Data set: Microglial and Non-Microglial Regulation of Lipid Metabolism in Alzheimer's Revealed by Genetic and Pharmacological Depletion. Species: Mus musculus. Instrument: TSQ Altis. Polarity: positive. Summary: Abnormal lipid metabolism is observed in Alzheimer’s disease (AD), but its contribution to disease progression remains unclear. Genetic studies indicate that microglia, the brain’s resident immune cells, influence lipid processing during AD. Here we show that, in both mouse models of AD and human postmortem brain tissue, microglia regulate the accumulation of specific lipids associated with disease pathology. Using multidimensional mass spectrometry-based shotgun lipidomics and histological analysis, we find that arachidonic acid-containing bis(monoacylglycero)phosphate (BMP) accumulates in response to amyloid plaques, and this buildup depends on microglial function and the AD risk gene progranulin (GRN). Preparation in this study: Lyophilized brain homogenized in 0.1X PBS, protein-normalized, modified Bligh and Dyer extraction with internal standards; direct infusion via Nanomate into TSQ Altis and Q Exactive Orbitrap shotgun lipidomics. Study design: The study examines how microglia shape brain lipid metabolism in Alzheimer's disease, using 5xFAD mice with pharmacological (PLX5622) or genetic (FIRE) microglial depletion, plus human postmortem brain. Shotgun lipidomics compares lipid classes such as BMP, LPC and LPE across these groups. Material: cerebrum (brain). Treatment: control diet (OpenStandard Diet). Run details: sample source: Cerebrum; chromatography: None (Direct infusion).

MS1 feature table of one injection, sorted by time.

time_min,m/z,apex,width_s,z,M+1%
6.17,971.2,2.9e5,6,-,-
6.17,931.6,2.8e5,13,-,-
6.17,881.2,2.8e5,10,-,-
6.17,939.0,2.7e5,14,-,-
6.17,993.2,2.6e5,38,-,-
6.17,706.6,2.6e5,40,-,-
6.19,804.7,9.7e5,22,-,-
6.19,802.7,9.2e5,47,1,78
6.19,778.7,8.0e5,52,-,-
6.19,717.6,4.9e5,7,-,-
6.19,704.2,4.1e5,20,-,-
6.19,855.7,4.0e5,18,1,85
6.19,984.6,3.7e5,31,-,-
6.19,699.6,3.3e5,18,-,-
6.19,651.5,3.0e5,10,-,-
6.19,718.2,3.0e5,10,-,-
6.19,873.6,2.9e5,10,-,-
6.19,867.9,2.7e5,10,-,-
6.19,980.8,2.6e5,10,-,-
6.19,604.9,2.6e5,22,-,-
6.19,634.7,2.6e5,8,-,-
6.20,631.8,3.1e5,9,-,-
6.20,947.9,3.1e5,9,-,-
6.20,827.4,3.0e5,18,-,-
6.20,910.1,2.8e5,18,-,-
6.20,932.6,2.7e5,319,-,-
6.20,940.9,2.7e5,4,-,-
6.20,955.5,2.7e5,18,-,-
6.20,918.2,2.6e5,16,-,-
6.21,897.4,4.8e5,11,-,-
6.21,821.8,4.6e5,14,-,-
6.21,825.8,4.0e5,28,-,-
6.21,864.8,3.7e5,6,-,-
6.21,721.8,3.3e5,6,-,-
6.21,744.9,3.2e5,38,-,-
6.21,987.8,3.1e5,28,-,-
6.21,858.4,2.9e5,5,-,-
6.21,915.1,2.9e5,5,-,-
6.21,949.9,2.8e5,11,-,-
6.21,603.1,2.7e5,13,-,-
